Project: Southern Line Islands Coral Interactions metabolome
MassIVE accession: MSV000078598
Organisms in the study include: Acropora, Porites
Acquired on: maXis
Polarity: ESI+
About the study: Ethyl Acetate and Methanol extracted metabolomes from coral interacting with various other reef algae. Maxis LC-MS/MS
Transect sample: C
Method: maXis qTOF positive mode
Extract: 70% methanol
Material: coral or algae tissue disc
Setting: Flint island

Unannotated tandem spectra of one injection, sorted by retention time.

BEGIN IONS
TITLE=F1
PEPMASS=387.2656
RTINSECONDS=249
363.228 174
328.887 127
256.895 130
233.894 155
206.134 149
205.160 117
205.131 999
179.133 159
178.118 209
108.855 162
END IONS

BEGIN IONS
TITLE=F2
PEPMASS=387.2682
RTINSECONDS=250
356.887 42
339.045 51
320.868 43
319.373 57
277.100 49
254.152 44
207.129 46
206.133 144
205.130 999
178.121 253
END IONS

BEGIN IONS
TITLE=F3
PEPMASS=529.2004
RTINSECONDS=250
501.219 249
500.460 207
485.184 568
484.189 386
399.338 207
338.150 381
322.125 755
321.122 999
277.134 257
265.131 294
END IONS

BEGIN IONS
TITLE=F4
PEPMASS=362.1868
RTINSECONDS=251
321.892 624
319.159 652
315.893 708
284.015 624
261.883 694
255.907 597
254.940 999
230.032 638
214.008 708
156.134 749
END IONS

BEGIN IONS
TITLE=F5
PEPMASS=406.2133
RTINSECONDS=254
406.216 999
403.690 144
363.110 147
343.387 163
332.883 150
314.829 140
309.127 137
275.011 173
225.108 134
192.852 134
END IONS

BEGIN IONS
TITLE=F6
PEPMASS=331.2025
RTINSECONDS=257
331.207 999
329.191 301
290.895 195
290.071 301
283.887 229
280.883 212
221.032 234
210.072 190
209.009 273
201.908 229
END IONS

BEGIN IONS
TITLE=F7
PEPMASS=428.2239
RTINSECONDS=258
428.230 999
418.360 203
396.848 212
380.370 221
361.935 185
350.877 321
349.198 221
250.072 230
181.083 212
178.114 181
END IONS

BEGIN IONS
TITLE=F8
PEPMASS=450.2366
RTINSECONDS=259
450.242 999
447.735 220
412.482 199
387.045 212
379.970 207
377.116 224
366.234 262
347.192 207
337.917 220
171.017 207
END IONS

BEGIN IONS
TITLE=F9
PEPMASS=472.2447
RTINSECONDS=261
469.769 875
409.396 964
397.923 856
386.865 910
352.837 749
317.125 803
302.088 910
283.964 999
235.165 785
189.032 732
END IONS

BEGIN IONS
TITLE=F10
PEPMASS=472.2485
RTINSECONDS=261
472.249 999
438.926 261
420.905 278
411.275 318
390.821 318
378.343 261
322.210 272
319.163 272
191.106 278
124.078 295
END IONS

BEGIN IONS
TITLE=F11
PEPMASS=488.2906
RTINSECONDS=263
488.293 999
471.301 401
439.231 460
423.859 401
398.830 470
374.855 500
350.870 392
173.111 480
110.071 441
68.075 392
END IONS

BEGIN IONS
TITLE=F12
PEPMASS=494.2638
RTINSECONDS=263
494.265 999
433.307 490
429.858 636
427.131 431
377.117 500
371.127 480
365.085 539
298.161 441
252.091 500
166.095 490
END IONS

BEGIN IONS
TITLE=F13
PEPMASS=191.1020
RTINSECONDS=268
147.066 294
146.097 348
145.957 366
135.103 312
134.942 999
134.064 294
127.946 375
125.022 375
121.086 285
100.957 330
END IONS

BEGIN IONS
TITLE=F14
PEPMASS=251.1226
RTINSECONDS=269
235.947 434
234.966 434
216.942 999
194.933 575
191.938 481
184.968 434
155.925 650
151.952 452
112.011 424
107.081 396
END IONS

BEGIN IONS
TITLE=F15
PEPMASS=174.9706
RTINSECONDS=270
159.043 656
157.957 642
156.959 728
140.954 742
138.980 571
138.952 999
120.968 557
116.973 599
116.929 571
106.959 628
END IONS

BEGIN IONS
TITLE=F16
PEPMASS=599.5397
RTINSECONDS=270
599.544 999
555.810 274
536.950 187
516.175 247
501.855 225
490.823 192
466.784 209
460.414 181
140.141 241
114.094 241
END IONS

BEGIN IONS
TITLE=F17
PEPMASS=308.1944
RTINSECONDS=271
250.120 365
238.158 251
236.139 341
216.924 257
216.889 275
212.137 257
211.131 275
210.867 341
210.129 999
136.933 287
END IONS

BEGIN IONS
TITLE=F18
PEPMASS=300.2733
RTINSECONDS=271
264.233 357
239.070 264
230.933 251
210.150 213
209.150 280
186.129 234
184.133 251
178.885 213
140.145 999
105.033 234
END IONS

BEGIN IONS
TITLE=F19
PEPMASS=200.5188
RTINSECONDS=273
198.095 416
176.982 999
166.164 409
161.093 409
158.970 598
156.975 613
140.958 870
138.960 477
130.048 454
106.992 818
END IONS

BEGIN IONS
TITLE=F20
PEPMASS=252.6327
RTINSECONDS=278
237.157 390
234.953 999
216.932 757
198.931 749
191.939 437
191.065 398
190.944 359
190.054 359
184.055 414
153.056 367
END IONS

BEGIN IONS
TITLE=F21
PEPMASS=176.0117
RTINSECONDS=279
166.955 608
165.119 443
156.965 783
138.956 999
122.948 422
121.071 474
116.930 433
113.019 463
106.990 422
92.904 422
END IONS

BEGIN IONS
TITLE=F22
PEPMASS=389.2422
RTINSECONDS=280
364.910 719
311.360 719
300.909 789
295.869 807
293.931 719
248.928 789
231.911 771
151.029 701
149.026 999
123.080 719
END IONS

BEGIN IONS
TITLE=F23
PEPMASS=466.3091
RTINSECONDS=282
413.280 333
412.285 999
337.250 965
320.244 342
319.239 850
227.145 710
213.162 423
209.132 545
199.145 361
197.129 336
END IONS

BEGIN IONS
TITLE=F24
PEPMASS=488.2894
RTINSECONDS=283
428.856 783
421.874 608
410.844 999
406.061 634
400.195 553
373.366 661
350.867 621
332.862 540
306.871 688
289.140 675
END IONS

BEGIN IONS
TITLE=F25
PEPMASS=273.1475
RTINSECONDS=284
247.903 652
244.136 749
234.967 597
219.913 611
217.893 721
204.104 721
198.928 999
174.037 680
160.134 597
91.056 597
END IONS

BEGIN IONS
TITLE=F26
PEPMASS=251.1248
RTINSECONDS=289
234.945 999
224.139 549
216.937 655
199.928 483
198.126 401
174.134 360
135.933 344
131.085 467
117.064 369
93.072 442
END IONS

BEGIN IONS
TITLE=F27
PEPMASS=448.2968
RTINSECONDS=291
416.852 568
413.292 654
412.281 592
341.693 592
331.052 580
319.245 999
249.013 617
227.141 987
219.022 592
176.113 629
END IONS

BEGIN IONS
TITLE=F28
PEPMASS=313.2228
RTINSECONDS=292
272.114 420
268.209 999
215.145 484
214.099 412
209.044 389
198.127 603
185.120 595
184.108 389
137.056 389
125.096 444
END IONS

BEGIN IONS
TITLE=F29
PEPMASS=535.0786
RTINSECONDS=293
503.063 411
476.070 533
475.066 999
471.037 233
460.042 225
459.070 248
444.047 230
443.031 267
432.048 331
419.065 150
END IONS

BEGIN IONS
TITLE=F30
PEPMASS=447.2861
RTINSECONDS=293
447.293 999
391.971 62
380.060 70
325.161 64
302.981 64
293.897 64
212.155 78
207.092 61
175.012 65
143.069 93
END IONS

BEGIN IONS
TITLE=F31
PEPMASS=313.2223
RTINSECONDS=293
279.152 703
268.203 928
241.176 731
236.008 689
225.987 830
212.139 703
198.132 999
185.117 759
141.103 689
132.003 774
END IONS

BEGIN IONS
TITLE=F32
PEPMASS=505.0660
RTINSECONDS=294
473.047 565
445.053 285
430.062 651
429.053 999
425.343 325
401.065 434
370.854 314
345.245 280
342.845 280
117.966 308
END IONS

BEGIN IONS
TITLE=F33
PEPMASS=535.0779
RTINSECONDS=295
503.066 922
476.067 999
475.066 785
471.034 632
460.043 777
459.066 854
442.030 692
441.043 666
409.026 538
387.049 640
END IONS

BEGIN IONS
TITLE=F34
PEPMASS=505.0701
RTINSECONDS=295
474.058 564
473.058 831
455.039 712
446.056 594
429.061 999
407.012 712
398.059 583
362.970 514
340.674 455
328.143 544
END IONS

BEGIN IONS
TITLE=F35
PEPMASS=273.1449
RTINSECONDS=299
253.128 999
252.966 509
234.949 624
202.947 567
202.095 480
188.089 577
183.078 586
161.140 567
160.144 596
109.075 615
END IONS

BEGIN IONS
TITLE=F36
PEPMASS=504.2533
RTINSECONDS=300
472.040 951
469.772 628
429.053 806
427.051 741
397.058 677
392.277 628
374.862 999
356.984 628
352.885 725
122.093 661
END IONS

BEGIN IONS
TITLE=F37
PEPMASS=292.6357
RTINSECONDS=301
291.105 656
251.017 656
231.136 790
219.095 671
214.148 686
209.098 820
181.128 999
160.133 879
151.109 656
113.983 656
END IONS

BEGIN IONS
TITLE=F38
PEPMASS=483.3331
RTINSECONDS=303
412.284 999
393.114 466
374.936 406
364.853 474
337.242 474
333.090 415
320.266 415
319.241 381
302.181 406
205.140 542
END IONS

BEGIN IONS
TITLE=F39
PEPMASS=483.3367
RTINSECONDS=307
426.846 539
417.156 547
413.273 678
412.286 660
370.383 434
319.245 999
303.941 487
278.181 460
235.130 434
139.008 460
END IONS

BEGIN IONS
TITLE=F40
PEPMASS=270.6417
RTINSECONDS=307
262.114 684
244.131 725
233.185 684
231.141 643
211.109 821
204.130 684
149.022 698
127.076 671
116.021 821
107.086 999
END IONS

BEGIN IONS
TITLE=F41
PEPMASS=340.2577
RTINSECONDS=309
310.245 612
303.838 550
244.166 999
199.026 550
196.920 624
178.123 612
175.054 575
140.954 575
107.085 612
105.072 687
END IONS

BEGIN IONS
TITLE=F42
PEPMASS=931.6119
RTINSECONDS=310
851.599 536
810.457 402
791.295 422
737.189 422
467.353 433
466.306 556
449.301 391
448.306 741
430.291 999
412.285 958
END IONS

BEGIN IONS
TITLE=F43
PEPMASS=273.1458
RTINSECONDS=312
253.136 999
244.133 663
226.123 413
213.159 327
211.112 268
136.123 318
117.070 281
113.988 354
107.085 418
105.071 418
END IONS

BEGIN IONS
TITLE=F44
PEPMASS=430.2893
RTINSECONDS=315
338.251 999
337.253 649
335.212 769
241.192 629
227.177 739
213.161 719
199.145 879
173.130 659
136.081 579
133.106 559
END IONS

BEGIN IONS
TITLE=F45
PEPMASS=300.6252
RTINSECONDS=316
296.116 930
244.135 708
235.125 777
234.107 708
212.108 736
206.110 763
157.106 819
135.057 999
134.168 791
97.907 749
END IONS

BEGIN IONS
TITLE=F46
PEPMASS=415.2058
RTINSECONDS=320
380.980 362
368.868 378
357.256 440
355.250 417
294.188 370
273.887 417
183.071 354
137.098 425
119.085 999
105.072 401
END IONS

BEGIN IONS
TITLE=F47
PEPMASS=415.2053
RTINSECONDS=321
363.196 481
230.935 509
219.091 895
208.041 528
201.079 584
183.071 999
139.076 471
135.082 744
133.066 528
94.077 452
END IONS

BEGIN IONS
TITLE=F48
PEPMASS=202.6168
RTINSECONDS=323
201.076 999
195.042 495
183.074 728
174.984 420
170.968 532
151.109 467
142.055 383
125.934 476
116.935 439
105.007 504
END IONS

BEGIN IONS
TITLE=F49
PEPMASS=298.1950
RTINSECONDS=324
219.091 999
205.074 599
201.089 588
181.096 710
166.100 577
164.107 611
150.093 599
140.897 599
130.944 633
103.914 566
END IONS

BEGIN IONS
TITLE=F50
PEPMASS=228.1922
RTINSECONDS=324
201.081 340
172.107 340
171.104 999
165.032 340
154.903 293
150.948 293
138.962 346
138.931 300
122.977 406
115.050 306
END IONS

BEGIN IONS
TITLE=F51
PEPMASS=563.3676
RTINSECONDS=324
463.895 899
461.022 819
374.847 859
333.748 799
295.216 839
263.134 799
191.068 999
187.072 779
115.076 859
113.073 939
END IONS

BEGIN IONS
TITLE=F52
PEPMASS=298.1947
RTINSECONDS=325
268.168 999
222.900 540
209.133 500
207.111 469
179.127 520
164.122 510
150.078 530
140.921 581
136.072 500
108.043 479
END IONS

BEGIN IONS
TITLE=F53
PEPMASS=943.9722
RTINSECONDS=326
881.730 755
863.188 755
804.855 666
798.914 799
717.732 821
690.701 733
640.561 999
453.896 777
318.079 644
241.083 666
END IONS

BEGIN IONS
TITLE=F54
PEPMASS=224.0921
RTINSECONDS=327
219.028 370
184.974 389
183.070 370
166.956 361
138.963 389
129.067 370
120.957 999
103.015 500
101.950 833
98.959 481
END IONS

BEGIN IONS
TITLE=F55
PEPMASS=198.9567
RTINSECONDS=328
176.982 999
175.990 408
174.969 658
159.965 366
157.962 375
156.965 682
150.953 416
138.959 391
134.940 658
122.949 408
END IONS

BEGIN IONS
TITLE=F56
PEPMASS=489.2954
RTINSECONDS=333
451.856 793
437.190 761
428.859 793
392.834 935
367.379 840
315.193 745
313.937 999
304.168 777
235.221 777
95.086 697
END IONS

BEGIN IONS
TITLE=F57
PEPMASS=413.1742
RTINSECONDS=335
384.050 345
352.397 280
322.993 335
300.927 235
299.906 235
263.259 305
262.256 390
243.023 235
136.114 295
119.086 999
END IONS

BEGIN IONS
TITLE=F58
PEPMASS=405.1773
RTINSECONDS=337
351.037 467
350.037 700
340.913 430
332.034 999
291.181 486
236.918 411
232.918 411
219.995 430
171.119 458
170.081 448
END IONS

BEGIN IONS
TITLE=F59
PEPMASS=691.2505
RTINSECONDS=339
691.256 999
542.921 229
540.790 289
526.797 246
437.193 639
303.165 224
277.273 246
163.061 224
140.958 251
111.082 289
END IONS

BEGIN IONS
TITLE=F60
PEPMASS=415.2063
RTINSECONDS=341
366.810 209
321.264 169
301.135 180
300.368 241
251.124 189
236.156 165
231.160 165
140.956 229
135.079 189
119.085 999
END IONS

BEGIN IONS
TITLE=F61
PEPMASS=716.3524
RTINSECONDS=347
446.215 183
438.204 183
437.202 251
294.277 442
277.271 608
276.268 999
264.155 196
261.035 285
193.084 179
161.135 200
END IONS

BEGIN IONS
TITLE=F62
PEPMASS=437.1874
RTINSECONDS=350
431.147 856
348.406 928
318.040 910
314.843 910
270.187 874
250.085 999
237.104 785
210.107 838
187.015 856
123.003 981
END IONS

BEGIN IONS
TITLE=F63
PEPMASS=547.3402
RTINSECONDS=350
547.345 999
537.513 461
537.310 393
525.318 470
515.289 367
453.172 529
448.266 401
438.194 435
417.751 435
276.088 359
END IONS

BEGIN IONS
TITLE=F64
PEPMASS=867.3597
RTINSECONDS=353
771.654 257
730.722 263
698.077 283
693.430 290
557.008 432
456.185 263
454.177 506
453.167 999
431.841 304
400.023 263
END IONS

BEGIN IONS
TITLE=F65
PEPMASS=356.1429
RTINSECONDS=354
293.045 364
275.121 999
237.062 339
228.055 450
194.097 574
146.025 351
140.937 376
120.028 364
105.072 339
97.028 358
END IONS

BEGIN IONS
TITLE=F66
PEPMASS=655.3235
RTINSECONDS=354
564.805 209
559.519 153
484.169 157
438.201 313
437.193 999
377.140 160
311.251 147
238.221 144
163.056 147
143.086 209
END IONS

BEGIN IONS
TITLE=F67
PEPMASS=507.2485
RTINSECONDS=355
507.253 999
505.340 362
437.822 183
368.142 155
335.120 169
320.886 165
308.200 151
306.024 176
194.092 186
178.917 155
END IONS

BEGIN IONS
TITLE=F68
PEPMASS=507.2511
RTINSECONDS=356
507.258 999
505.339 322
456.835 143
425.918 153
411.868 160
407.100 169
404.353 160
393.008 146
340.861 185
119.088 169
END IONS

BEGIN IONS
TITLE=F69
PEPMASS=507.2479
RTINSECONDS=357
507.255 999
447.259 237
444.355 284
442.892 231
396.202 247
350.013 300
345.925 237
345.225 263
233.021 242
132.099 279
END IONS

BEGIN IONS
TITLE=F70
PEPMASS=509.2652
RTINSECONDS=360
509.272 999
364.998 250
316.123 261
289.888 284
261.100 244
259.003 272
205.014 244
171.038 244
165.106 261
160.078 301
END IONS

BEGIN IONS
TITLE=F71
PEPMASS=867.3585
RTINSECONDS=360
745.777 239
724.837 184
672.329 166
668.423 239
518.783 218
503.953 230
455.174 265
454.178 389
453.165 999
425.117 166
END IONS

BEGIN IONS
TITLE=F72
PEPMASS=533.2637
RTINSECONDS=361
533.263 999
527.593 389
471.142 460
374.047 396
282.996 349
259.117 380
256.155 357
253.015 412
201.123 373
104.107 460
END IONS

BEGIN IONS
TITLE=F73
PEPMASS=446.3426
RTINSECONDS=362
446.345 317
423.970 312
341.376 232
307.150 256
305.095 270
237.158 213
236.150 999
188.950 218
162.117 213
100.117 232
END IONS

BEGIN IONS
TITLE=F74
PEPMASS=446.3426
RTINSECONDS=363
428.331 279
338.071 357
318.381 350
313.066 292
236.150 999
234.077 279
229.227 292
217.074 409
181.126 272
114.893 337
END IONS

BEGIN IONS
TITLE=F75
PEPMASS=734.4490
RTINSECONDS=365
646.743 97
511.290 90
438.198 433
437.256 284
437.192 999
359.185 90
323.083 88
255.156 110
216.128 97
107.029 88
END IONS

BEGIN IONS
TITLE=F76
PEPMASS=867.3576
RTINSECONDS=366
456.164 35
455.170 141
454.172 294
453.168 999
END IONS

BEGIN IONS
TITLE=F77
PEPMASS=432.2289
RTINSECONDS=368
323.165 310
307.854 316
303.026 329
233.079 322
138.025 348
135.082 999
125.134 272
119.086 828
107.084 303
104.064 310
END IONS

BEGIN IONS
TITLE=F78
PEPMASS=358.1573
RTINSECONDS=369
326.055 324
311.066 372
254.892 317
249.006 407
238.064 379
220.048 331
219.049 358
199.034 310
156.036 999
98.977 365
END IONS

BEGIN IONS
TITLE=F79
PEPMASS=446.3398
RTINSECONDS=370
446.344 453
429.340 63
428.337 131
329.904 58
285.240 79
237.151 227
236.148 999
201.137 59
144.099 56
126.012 59
END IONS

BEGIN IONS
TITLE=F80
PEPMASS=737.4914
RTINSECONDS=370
615.078 656
602.712 641
569.757 805
533.115 671
446.287 656
438.190 999
437.169 656
265.097 686
223.097 745
95.085 671
END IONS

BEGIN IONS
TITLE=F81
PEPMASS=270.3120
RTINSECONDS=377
270.314 999
227.185 427
213.002 384
184.993 376
167.104 435
158.191 726
156.174 658
137.056 367
119.088 376
100.993 359
END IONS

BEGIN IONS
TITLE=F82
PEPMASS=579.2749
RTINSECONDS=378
577.349 263
500.964 229
482.310 249
464.302 293
430.473 338
399.875 283
383.007 239
354.268 403
353.268 999
249.008 249
END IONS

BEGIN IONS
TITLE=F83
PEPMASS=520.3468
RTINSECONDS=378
502.343 184
361.792 130
255.127 143
236.150 304
184.073 999
133.112 133
125.010 146
123.120 135
107.089 128
104.109 258
END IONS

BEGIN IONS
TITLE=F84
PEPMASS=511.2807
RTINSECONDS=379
511.288 999
349.223 101
340.318 108
338.206 101
320.957 101
264.132 104
258.313 134
173.129 110
161.135 166
105.072 99
END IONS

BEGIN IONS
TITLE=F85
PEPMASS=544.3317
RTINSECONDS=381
263.130 94
259.115 107
218.125 98
205.893 98
185.075 147
184.075 999
177.159 117
107.968 102
105.111 107
104.110 183
END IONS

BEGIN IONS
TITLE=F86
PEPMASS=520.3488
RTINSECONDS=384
502.364 417
337.964 313
318.693 313
239.094 386
238.172 386
236.148 999
192.170 306
184.072 582
172.804 306
95.083 325
END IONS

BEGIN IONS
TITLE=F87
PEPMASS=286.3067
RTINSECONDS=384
251.046 848
224.109 943
217.188 829
159.103 810
155.081 999
149.010 905
134.941 829
134.092 810
111.082 905
111.019 886
END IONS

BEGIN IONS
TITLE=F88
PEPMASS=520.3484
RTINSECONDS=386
503.378 294
502.353 391
354.819 270
353.167 265
251.160 251
236.149 999
184.073 979
119.086 246
117.075 333
52.991 275
END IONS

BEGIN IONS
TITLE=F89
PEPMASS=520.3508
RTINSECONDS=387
502.363 207
459.094 175
320.185 233
251.208 168
237.166 158
236.150 999
184.074 320
150.060 171
111.078 158
63.075 204
END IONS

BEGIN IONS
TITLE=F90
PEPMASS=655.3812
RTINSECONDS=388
551.485 210
492.806 267
362.160 226
314.275 651
313.273 999
239.241 461
173.088 214
117.090 198
96.088 218
95.089 295
END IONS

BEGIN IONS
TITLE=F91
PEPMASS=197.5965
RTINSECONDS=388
177.088 363
174.972 620
165.066 363
158.971 431
156.963 719
156.083 666
138.952 999
132.038 348
122.942 371
116.973 356
END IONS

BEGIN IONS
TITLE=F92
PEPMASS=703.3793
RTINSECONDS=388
703.384 999
617.255 250
547.263 250
525.215 283
476.203 250
423.159 278
419.230 250
279.169 255
243.231 244
143.082 344
END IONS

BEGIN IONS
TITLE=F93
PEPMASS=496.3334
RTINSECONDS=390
480.368 185
478.328 204
419.352 234
339.867 196
236.151 241
231.103 192
202.954 238
184.072 999
109.115 200
104.107 245
END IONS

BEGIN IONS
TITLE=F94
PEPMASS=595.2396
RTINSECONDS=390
574.821 821
491.243 731
331.194 785
331.125 785
296.247 999
251.081 803
247.164 749
246.957 785
128.952 946
123.081 731
END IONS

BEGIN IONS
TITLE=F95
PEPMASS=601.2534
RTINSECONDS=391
601.260 999
550.769 367
545.216 476
539.075 367
476.815 414
293.134 375
290.167 453
211.110 445
193.088 453
189.125 718
END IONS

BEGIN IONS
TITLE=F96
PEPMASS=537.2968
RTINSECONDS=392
463.857 698
377.272 650
291.157 638
286.223 999
275.219 710
183.119 650
169.110 626
157.104 614
150.108 698
121.108 686
END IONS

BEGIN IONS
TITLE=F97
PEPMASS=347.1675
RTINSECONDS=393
347.171 625
299.141 368
293.056 784
290.205 454
289.149 521
275.145 349
266.144 999
233.089 405
147.030 349
131.000 362
END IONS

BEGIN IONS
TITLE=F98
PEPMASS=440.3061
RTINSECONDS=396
379.326 448
323.114 510
284.296 458
283.079 489
266.281 999
204.123 448
197.154 458
193.081 448
174.115 458
115.087 603
END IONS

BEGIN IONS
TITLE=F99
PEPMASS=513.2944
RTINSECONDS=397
513.302 999
453.287 134
433.775 145
392.251 116
353.175 119
339.298 121
328.064 175
243.283 116
241.121 119
176.173 116
END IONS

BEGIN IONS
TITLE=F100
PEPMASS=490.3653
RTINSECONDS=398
451.179 583
441.825 453
410.828 453
319.199 490
311.260 675
219.204 647
133.104 435
132.099 842
123.045 536
104.107 999
END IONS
